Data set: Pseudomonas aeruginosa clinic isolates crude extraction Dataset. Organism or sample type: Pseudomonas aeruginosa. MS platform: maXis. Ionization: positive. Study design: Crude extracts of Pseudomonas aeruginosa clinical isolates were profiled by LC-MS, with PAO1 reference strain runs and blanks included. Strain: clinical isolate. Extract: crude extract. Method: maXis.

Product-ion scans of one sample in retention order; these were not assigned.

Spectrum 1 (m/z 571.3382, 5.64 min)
mz	Height
489.276	4
458.812	4
435.813	4
425.264	7
421.826	4
300.188	4
289.191	14
288.187	46
287.174	28
286.173	100
284.155	6
262.085	4
102.039	5
72.054	4

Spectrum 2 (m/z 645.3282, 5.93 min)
mz	Height
645.330	100
598.131	18
574.375	16
570.910	16
554.181	19
525.777	18
500.273	16
499.260	22
392.830	16
353.220	43
316.145	15
314.267	17
314.196	15
313.269	45

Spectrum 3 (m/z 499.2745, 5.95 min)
mz	Height
499.272	100
443.194	16
429.739	11
361.142	10
354.218	19
353.219	92
329.149	43
325.189	10
262.871	11
211.124	33
192.855	12
187.051	11
186.093	11
183.092	64

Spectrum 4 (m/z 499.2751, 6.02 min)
mz	Height
499.273	100
358.183	9
357.177	31
354.224	14
353.220	73
329.149	36
260.154	9
242.146	9
212.124	10
211.125	24
187.055	9
184.094	13
183.093	54
169.041	9

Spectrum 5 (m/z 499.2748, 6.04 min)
mz	Height
499.272	100
360.134	7
358.179	8
357.179	22
354.222	29
353.220	77
330.152	11
329.149	49
245.026	13
244.161	9
211.125	21
187.054	7
183.093	33
169.042	8

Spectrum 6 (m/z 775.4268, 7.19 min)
mz	Height
632.738	21
515.076	24
463.077	20
448.250	20
440.041	20
421.029	98
405.026	16
404.996	20
400.210	40
399.207	100
351.128	16
313.169	24
234.106	18
226.195	16

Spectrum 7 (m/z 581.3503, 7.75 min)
mz	Height
581.350	100
579.332	11
435.297	39
424.088	6
357.180	27
326.201	6
288.070	6
265.171	14
250.169	17
237.132	8
212.090	8
211.122	15
211.090	27
169.047	6

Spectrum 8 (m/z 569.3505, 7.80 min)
mz	Height
569.352	100
553.329	11
536.312	8
423.298	48
385.205	17
371.189	17
353.176	7
286.171	15
286.122	8
284.155	11
256.124	9
239.151	14
227.153	8
111.093	7

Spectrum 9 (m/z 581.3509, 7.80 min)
mz	Height
581.350	100
437.309	5
436.297	11
435.295	25
424.051	4
387.213	4
386.220	12
385.208	25
360.859	5
304.250	7
292.149	4
239.152	17
169.043	7
138.100	4

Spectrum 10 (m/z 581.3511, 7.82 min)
mz	Height
581.348	100
562.337	6
436.303	15
435.294	39
424.850	4
386.217	13
385.210	33
357.177	5
304.252	6
286.175	6
240.160	5
239.155	30
223.088	5
169.041	9

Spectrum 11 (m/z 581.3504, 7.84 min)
mz	Height
581.351	100
561.329	6
439.243	4
436.295	7
435.297	29
412.206	4
386.208	11
385.209	20
296.188	5
270.171	5
240.156	5
239.155	18
209.067	6
169.042	9

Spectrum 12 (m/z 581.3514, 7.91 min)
mz	Height
581.351	100
564.345	15
563.348	25
439.218	13
436.300	11
435.295	52
415.148	4
386.214	10
385.209	33
383.188	6
298.204	6
240.154	6
239.156	20
237.137	9

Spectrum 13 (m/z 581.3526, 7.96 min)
mz	Height
581.350	100
566.363	12
565.364	21
564.348	18
563.341	9
472.800	13
465.236	10
436.295	10
435.294	34
383.193	20
313.086	12
239.153	10
237.140	20
141.907	8

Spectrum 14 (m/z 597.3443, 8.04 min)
mz	Height
597.346	100
595.364	16
594.302	7
427.218	20
411.840	8
409.274	21
400.186	11
399.188	40
381.162	8
374.894	7
340.222	7
229.065	8
211.120	8
211.052	11

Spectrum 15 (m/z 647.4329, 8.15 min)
mz	Height
617.333	18
607.890	13
607.130	12
555.090	14
469.148	13
438.204	12
437.191	17
353.241	13
345.156	11
338.104	12
336.212	37
335.211	100
280.158	11
229.193	15

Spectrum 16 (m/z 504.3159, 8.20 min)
mz	Height
504.313	100
502.299	16
501.374	12
445.302	25
444.294	36
392.195	14
370.865	12
330.159	13
305.161	12
254.129	18
252.115	15
236.119	24
218.111	12
190.118	11

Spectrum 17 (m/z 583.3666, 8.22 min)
mz	Height
583.367	100
567.348	5
438.313	9
437.314	29
421.238	7
413.240	9
409.258	5
385.210	9
286.172	9
254.198	5
240.162	8
239.154	9
187.053	7
121.140	5

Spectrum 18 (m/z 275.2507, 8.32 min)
mz	Height
273.137	17
227.087	18
200.104	16
189.070	15
188.067	23
182.988	15
178.045	15
176.063	15
175.057	100
175.031	17
171.067	15
146.053	24
133.020	15
125.097	15

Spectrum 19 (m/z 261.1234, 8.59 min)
mz	Height
261.126	23
258.101	8
231.118	9
220.086	9
200.912	9
189.072	8
188.059	14
187.050	15
175.058	100
133.048	10
132.041	9
121.042	9
116.928	8
98.975	8

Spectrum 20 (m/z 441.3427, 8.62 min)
mz	Height
441.344	100
435.203	10
369.877	10
322.208	10
310.204	14
297.051	10
277.259	12
252.182	12
244.848	10
237.034	12
231.133	10
227.084	10
193.981	10
56.977	10

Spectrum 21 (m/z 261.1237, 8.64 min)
mz	Height
261.123	24
258.772	14
219.087	14
189.116	13
189.073	13
188.069	53
187.055	16
176.056	18
175.058	100
172.005	13
159.061	13
147.063	29
146.054	29
97.047	14

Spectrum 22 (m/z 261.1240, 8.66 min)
mz	Height
212.926	13
202.078	12
194.907	11
188.067	18
176.065	19
175.057	100
174.797	12
172.075	12
159.063	13
154.926	12
147.061	31
134.052	12
119.067	11
98.973	12

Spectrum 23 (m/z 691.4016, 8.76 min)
mz	Height
691.399	100
689.500	4
584.718	4
577.502	4
560.747	5
549.468	7
446.306	4
422.202	4
349.166	4
288.911	4
278.098	4
262.920	4
183.171	4
175.969	5

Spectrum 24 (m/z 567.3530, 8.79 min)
mz	Height
390.836	8
341.692	7
329.152	14
328.152	19
327.149	65
313.220	8
313.023	8
288.194	7
286.175	15
280.178	7
278.171	22
277.170	100
173.076	7
158.961	16

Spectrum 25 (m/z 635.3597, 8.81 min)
mz	Height
635.358	100
633.402	16
632.398	20
576.348	10
575.341	21
463.247	11
341.233	26
325.157	13
269.097	11
252.084	14
251.084	41
226.946	22
209.194	12
209.070	14

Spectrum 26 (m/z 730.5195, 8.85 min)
mz	Height
729.012	4
728.497	6
727.485	9
684.440	4
593.502	6
591.510	5
590.505	32
590.339	4
589.504	100
587.488	4
337.096	5
298.177	4
164.004	10
96.101	4

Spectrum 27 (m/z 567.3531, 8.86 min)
mz	Height
532.844	13
505.352	13
504.347	19
482.368	9
329.163	12
329.142	8
328.150	18
327.151	55
288.191	9
286.172	12
279.189	8
278.173	14
277.170	100
226.944	20

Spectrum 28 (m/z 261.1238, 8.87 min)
mz	Height
261.122	24
259.109	11
259.054	10
247.138	10
226.147	11
188.066	34
176.059	16
175.057	100
146.054	21
130.062	17
128.085	12
102.849	12
84.080	10
82.922	11

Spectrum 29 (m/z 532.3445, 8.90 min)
mz	Height
532.342	100
529.844	12
529.339	5
515.538	7
464.295	7
463.284	21
437.837	6
328.219	7
232.138	6
210.104	6
188.096	6
166.087	6
139.146	6
133.083	5

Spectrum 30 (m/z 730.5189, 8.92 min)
mz	Height
727.490	5
726.483	4
684.444	5
592.479	4
591.509	13
590.506	39
589.502	100
586.474	4
564.502	4
325.261	5
311.101	4
294.272	4
164.001	9
121.094	4

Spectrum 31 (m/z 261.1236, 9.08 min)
mz	Height
261.122	21
246.120	12
189.073	8
188.065	12
187.046	7
177.079	8
176.062	20
175.057	100
172.064	7
155.179	9
131.071	8
123.841	8
117.991	7
117.959	7

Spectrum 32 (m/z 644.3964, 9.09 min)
mz	Height
644.398	100
642.428	16
641.445	14
585.383	24
584.374	23
535.294	14
532.281	16
477.302	67
472.246	19
320.140	16
303.178	16
283.107	20
280.146	18
223.092	19

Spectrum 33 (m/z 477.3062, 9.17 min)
mz	Height
477.306	100
475.347	65
474.343	31
417.285	21
413.250	19
365.185	79
363.227	15
362.217	18
306.167	16
305.161	24
171.060	67
154.053	28
153.049	96
125.053	16

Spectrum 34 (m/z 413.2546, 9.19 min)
mz	Height
413.249	37
302.137	15
301.133	100
280.834	11
240.914	11
222.880	10
197.082	10
192.949	10
189.938	11
189.010	53
171.098	10
170.999	20
120.987	11
110.103	13

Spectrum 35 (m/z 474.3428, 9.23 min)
mz	Height
474.343	100
472.325	9
365.184	21
363.218	13
362.218	39
361.193	9
360.204	13
308.937	6
250.112	7
233.735	6
171.062	14
153.049	11
137.971	6
67.030	7

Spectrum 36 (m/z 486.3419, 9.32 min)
mz	Height
486.342	100
484.575	2
421.809	2
416.252	2
415.266	2
376.229	2
375.222	13
374.220	78
337.988	2
329.226	2
289.828	2
263.866	3
262.099	9
174.085	2

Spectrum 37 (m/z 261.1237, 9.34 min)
mz	Height
261.125	22
248.126	15
245.116	20
215.066	17
202.089	17
194.141	19
188.062	31
183.042	18
176.062	15
175.057	100
162.050	15
128.049	18
96.044	14
80.909	16

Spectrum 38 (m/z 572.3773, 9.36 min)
mz	Height
572.377	100
513.364	7
512.358	10
462.268	6
461.281	8
460.256	12
400.233	11
287.173	7
286.172	20
267.139	6
266.130	26
248.121	29
220.123	7
202.118	9

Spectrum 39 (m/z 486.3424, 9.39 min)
mz	Height
486.339	100
445.319	19
420.805	9
419.162	9
414.363	10
402.676	13
375.215	18
374.219	89
330.136	11
269.002	12
262.099	10
209.076	13
195.994	12
110.896	14

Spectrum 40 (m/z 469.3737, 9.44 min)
mz	Height
469.373	100
467.799	12
467.366	8
466.549	7
466.373	6
399.366	5
385.161	6
342.232	6
340.344	7
286.173	6
282.244	6
158.966	6
156.134	7
125.053	6

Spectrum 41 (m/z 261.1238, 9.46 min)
mz	Height
246.113	12
245.119	11
206.090	11
188.063	36
179.821	12
176.062	22
175.057	100
171.150	14
147.062	11
146.055	17
140.843	11
139.146	11
104.046	11
102.956	11

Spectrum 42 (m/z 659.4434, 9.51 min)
mz	Height
659.442	100
600.430	26
599.420	41
591.367	11
578.445	19
577.439	29
560.780	10
465.320	20
390.850	12
335.218	10
335.181	16
257.099	10
234.143	10
223.139	12

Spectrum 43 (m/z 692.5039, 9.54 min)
mz	Height
690.465	6
690.427	5
632.437	7
610.445	6
553.496	8
552.492	41
551.489	100
498.333	5
469.342	4
313.265	4
282.267	7
246.173	4
240.248	4
239.229	9

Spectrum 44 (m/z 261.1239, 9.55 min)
mz	Height
246.109	11
211.126	10
204.124	10
193.817	9
185.068	10
178.139	10
176.062	36
175.057	100
163.797	11
147.063	29
134.058	11
130.065	10
115.052	11
95.111	12

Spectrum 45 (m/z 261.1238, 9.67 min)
mz	Height
261.126	17
248.124	12
189.071	14
188.066	26
176.065	27
175.057	100
172.917	9
163.054	8
161.044	9
147.063	16
145.081	8
125.046	9
120.046	10
105.029	9

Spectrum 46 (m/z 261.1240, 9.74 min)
mz	Height
261.124	43
248.124	16
192.179	12
189.070	10
188.064	17
187.999	11
176.061	10
175.057	100
159.060	9
147.062	11
146.058	9
130.063	10
107.865	12
62.022	10

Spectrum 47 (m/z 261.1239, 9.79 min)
mz	Height
261.126	40
248.122	22
248.061	21
190.070	20
188.062	24
187.049	16
176.059	18
175.057	100
149.941	19
147.063	27
139.875	17
133.044	16
119.894	18
119.067	19

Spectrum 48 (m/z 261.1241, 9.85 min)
mz	Height
261.125	41
248.132	26
247.122	23
246.104	24
244.092	25
188.067	100
186.049	25
176.063	41
175.056	77
174.114	23
168.959	23
150.124	24
146.056	60
130.059	39

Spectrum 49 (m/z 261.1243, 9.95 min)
mz	Height
261.124	13
248.123	22
245.116	11
233.100	13
189.073	9
188.065	31
187.046	9
175.056	100
171.924	8
147.065	12
146.055	21
130.069	9
75.953	8
54.982	9

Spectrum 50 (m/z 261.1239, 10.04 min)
mz	Height
261.125	21
248.122	21
235.115	12
218.987	12
211.265	14
189.074	24
188.068	21
176.060	24
175.057	100
159.064	13
147.063	21
146.057	21
116.048	12
79.015	11

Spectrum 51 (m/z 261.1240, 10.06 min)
mz	Height
261.122	23
248.130	10
245.117	10
244.111	9
188.063	28
176.060	14
175.057	100
174.127	9
166.912	11
156.916	12
147.060	15
146.056	19
109.110	11
78.932	11

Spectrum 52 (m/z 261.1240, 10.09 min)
mz	Height
261.126	21
249.143	11
245.116	11
223.207	11
214.894	10
212.150	13
188.065	29
187.053	11
178.900	10
176.062	18
175.057	100
174.085	12
147.061	10
146.057	12

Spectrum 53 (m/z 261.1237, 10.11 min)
mz	Height
261.122	42
259.176	11
246.117	12
234.112	12
189.935	10
189.073	10
188.062	24
176.059	10
175.058	100
163.827	10
147.059	11
137.159	13
120.039	12
108.078	11

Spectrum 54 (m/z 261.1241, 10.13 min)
mz	Height
261.123	43
248.129	15
234.112	16
216.094	12
189.071	18
188.066	24
186.049	13
177.071	13
176.059	21
175.058	100
160.056	13
147.059	12
146.054	25
131.074	13

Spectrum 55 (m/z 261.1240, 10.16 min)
mz	Height
261.123	45
247.122	23
246.113	13
235.893	13
204.107	12
189.068	46
188.064	30
186.049	12
176.061	83
175.057	100
163.047	12
147.063	13
146.060	13
79.091	13

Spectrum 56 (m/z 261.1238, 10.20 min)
mz	Height
248.122	11
245.113	11
219.075	10
215.130	10
189.070	10
188.065	21
176.902	14
175.058	100
174.060	10
162.049	11
147.065	17
146.052	10
112.072	10
104.044	9

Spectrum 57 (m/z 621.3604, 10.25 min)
mz	Height
578.764	2
556.375	4
555.376	13
554.379	28
553.373	85
315.168	6
314.175	13
313.172	100
291.306	2
264.192	4
263.189	8
226.024	2
178.945	2
150.812	2

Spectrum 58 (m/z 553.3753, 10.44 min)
mz	Height
553.375	33
551.336	2
550.615	2
327.240	1
315.172	9
314.175	24
313.171	100
313.023	1
312.165	3
286.171	2
270.180	4
264.193	2
263.190	11
158.958	2

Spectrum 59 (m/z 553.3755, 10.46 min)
mz	Height
553.375	25
551.338	2
316.170	3
315.169	6
314.175	17
313.172	100
312.682	2
312.159	2
311.284	1
305.048	1
263.190	13
248.933	1
203.188	1
158.959	2

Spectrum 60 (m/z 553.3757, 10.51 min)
mz	Height
553.375	26
551.345	3
531.383	3
436.116	3
316.170	2
315.167	5
314.175	22
313.172	100
312.168	4
302.133	3
265.957	2
264.191	4
263.190	8
262.929	3

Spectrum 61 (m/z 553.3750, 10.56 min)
mz	Height
553.370	27
551.338	4
315.167	3
314.176	29
313.172	100
312.163	3
312.105	2
296.192	3
280.018	2
264.203	2
263.193	10
256.047	2
204.838	2
145.957	3

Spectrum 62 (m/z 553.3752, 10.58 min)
mz	Height
553.374	13
551.349	6
315.176	8
314.174	15
313.172	100
312.163	4
283.872	3
265.950	4
265.075	3
264.190	4
263.185	4
256.133	3
242.919	3
237.028	3

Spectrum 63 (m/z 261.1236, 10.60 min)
mz	Height
261.121	35
259.129	16
246.107	24
245.106	15
176.061	29
175.105	14
175.057	100
157.912	16
151.872	16
150.151	17
146.056	17
118.060	14
106.067	19
77.108	18

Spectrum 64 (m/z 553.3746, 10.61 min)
mz	Height
553.372	17
551.340	3
517.740	3
315.165	9
314.175	27
313.172	100
297.820	3
275.886	3
263.189	10
226.947	5
221.241	3
217.099	3
158.958	5
143.092	3

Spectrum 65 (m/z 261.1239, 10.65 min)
mz	Height
261.126	20
245.110	32
235.121	13
234.006	14
230.204	14
204.111	14
201.104	14
200.937	13
189.075	14
188.067	42
175.058	100
161.972	13
158.057	29
143.085	13

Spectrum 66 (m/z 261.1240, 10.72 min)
mz	Height
261.122	20
248.137	15
245.117	15
208.094	15
203.097	15
198.030	15
189.952	16
189.066	16
188.064	32
186.242	14
176.059	19
175.057	100
146.059	35
133.074	17

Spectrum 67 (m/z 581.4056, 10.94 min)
mz	Height
581.399	73
578.417	23
380.865	15
343.195	16
342.208	35
341.202	72
330.870	17
313.170	100
287.014	15
286.179	28
263.187	28
242.921	24
240.904	20
226.946	41

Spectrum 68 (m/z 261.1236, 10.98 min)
mz	Height
261.122	74
233.085	20
231.139	22
212.133	22
210.240	25
200.117	22
189.073	24
175.058	100
159.061	25
147.066	38
116.924	20
110.091	22
78.872	20
77.995	27

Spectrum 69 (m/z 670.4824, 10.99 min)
mz	Height
670.486	100
640.436	8
599.405	12
597.387	8
467.190	9
442.792	7
425.855	8
395.199	9
291.188	8
265.955	9
226.943	24
197.964	7
177.111	7
148.811	7

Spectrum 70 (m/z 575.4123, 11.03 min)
mz	Height
575.412	100
573.894	6
573.414	6
572.536	7
537.988	8
536.886	7
494.296	7
465.292	15
464.292	8
463.290	23
371.142	9
298.290	7
285.067	7
250.177	6

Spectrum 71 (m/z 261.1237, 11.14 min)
mz	Height
261.125	31
247.115	11
230.167	11
224.153	11
218.031	11
176.063	29
175.057	100
158.057	13
156.085	11
146.058	11
138.146	11
134.092	10
106.061	10
85.071	11

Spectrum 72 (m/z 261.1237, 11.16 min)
mz	Height
261.121	50
248.999	12
247.118	15
246.116	15
245.119	14
221.099	11
190.086	15
189.073	11
188.062	23
176.060	36
175.057	100
162.050	12
147.061	28
143.066	16

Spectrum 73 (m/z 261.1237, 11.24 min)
mz	Height
261.121	53
245.102	10
241.022	12
189.067	33
188.064	20
178.044	10
175.059	100
147.061	10
146.057	10
133.049	10
128.964	10
97.978	10
74.903	13
73.926	10

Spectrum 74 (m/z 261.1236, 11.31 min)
mz	Height
261.123	28
233.088	13
200.103	14
189.069	19
188.063	25
187.061	16
176.057	29
175.059	100
155.001	14
147.064	15
146.053	15
93.095	14
81.918	14
50.941	20

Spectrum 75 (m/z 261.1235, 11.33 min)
mz	Height
261.123	29
258.104	14
251.182	14
248.121	16
247.113	12
189.058	10
188.057	14
176.059	19
175.058	100
146.056	10
133.046	12
132.066	10
127.047	14
119.070	12

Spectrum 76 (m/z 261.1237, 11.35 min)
mz	Height
261.127	29
248.127	17
247.110	17
233.106	21
189.075	18
188.068	21
176.062	29
175.055	100
162.050	18
148.062	16
147.061	17
141.976	17
129.048	17
80.938	16

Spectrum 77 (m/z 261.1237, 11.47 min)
mz	Height
261.123	88
248.122	44
245.072	20
220.115	23
201.058	19
176.059	20
175.058	100
174.043	21
166.948	21
160.056	20
147.057	23
146.060	23
88.000	20
61.066	27

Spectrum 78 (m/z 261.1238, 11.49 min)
mz	Height
261.122	40
248.121	21
247.194	15
247.116	21
234.109	18
190.080	16
189.071	14
182.891	15
175.056	100
146.065	19
139.182	18
113.983	17
108.047	19
51.036	14

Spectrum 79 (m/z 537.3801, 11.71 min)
mz	Height
537.380	100
535.568	8
503.269	5
502.306	8
366.907	6
362.137	5
312.865	5
265.953	5
252.900	5
226.947	13
200.946	6
197.973	5
156.981	6
129.983	10

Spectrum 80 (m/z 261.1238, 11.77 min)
mz	Height
261.126	34
248.121	17
247.113	28
221.102	13
207.059	12
189.072	18
186.079	13
176.067	12
175.094	14
175.057	100
174.994	11
163.952	14
134.065	14
102.921	12

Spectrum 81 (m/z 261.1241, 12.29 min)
mz	Height
261.125	68
248.119	23
246.102	17
234.090	18
233.103	15
221.102	15
201.089	14
188.068	16
187.117	15
178.139	14
175.059	100
146.057	16
130.065	26
55.915	17

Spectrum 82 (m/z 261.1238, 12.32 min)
mz	Height
261.123	61
248.125	16
246.097	16
244.111	14
243.962	18
189.067	15
188.064	39
176.061	26
175.057	100
158.055	15
151.830	14
146.055	14
137.971	14
126.899	16

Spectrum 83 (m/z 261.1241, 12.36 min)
mz	Height
261.122	42
249.143	14
248.126	13
234.119	13
230.091	13
202.078	14
188.059	21
187.054	15
181.010	13
180.075	13
176.063	15
175.057	100
130.059	15
64.039	14

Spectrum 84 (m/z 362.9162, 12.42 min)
mz	Height
361.219	7
361.097	10
325.361	7
261.126	13
227.021	7
226.948	11
215.084	10
207.125	9
179.001	7
158.960	100
158.870	11
157.984	12
146.999	12
90.975	12

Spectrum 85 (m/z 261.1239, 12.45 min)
mz	Height
261.126	53
249.124	15
248.123	27
247.111	22
224.007	14
189.064	13
175.057	100
172.068	13
162.050	13
147.076	16
146.054	15
132.076	17
126.957	18
122.975	14

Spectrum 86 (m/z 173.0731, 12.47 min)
mz	Height
160.842	17
160.095	100
159.087	91
158.091	20
157.083	22
156.076	28
145.072	53
144.074	31
134.095	16
131.070	17
130.069	19
116.052	26
104.972	16
60.090	18

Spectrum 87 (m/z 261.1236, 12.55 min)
mz	Height
261.124	59
248.122	49
245.111	16
244.885	17
202.081	18
201.067	16
177.991	22
176.060	18
175.058	100
162.986	16
148.067	17
147.066	32
118.060	16
116.110	21

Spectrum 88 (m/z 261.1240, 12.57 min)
mz	Height
261.128	35
248.122	21
245.105	11
245.093	14
232.105	12
189.075	14
188.068	22
176.055	13
175.056	100
132.073	14
130.067	11
124.924	16
106.061	11
93.100	14

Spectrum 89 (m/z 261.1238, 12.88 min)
mz	Height
261.124	100
249.127	33
247.085	29
245.113	65
219.102	34
203.157	30
188.076	27
176.060	60
175.060	99
174.088	28
147.978	28
147.063	54
117.941	29
61.033	39
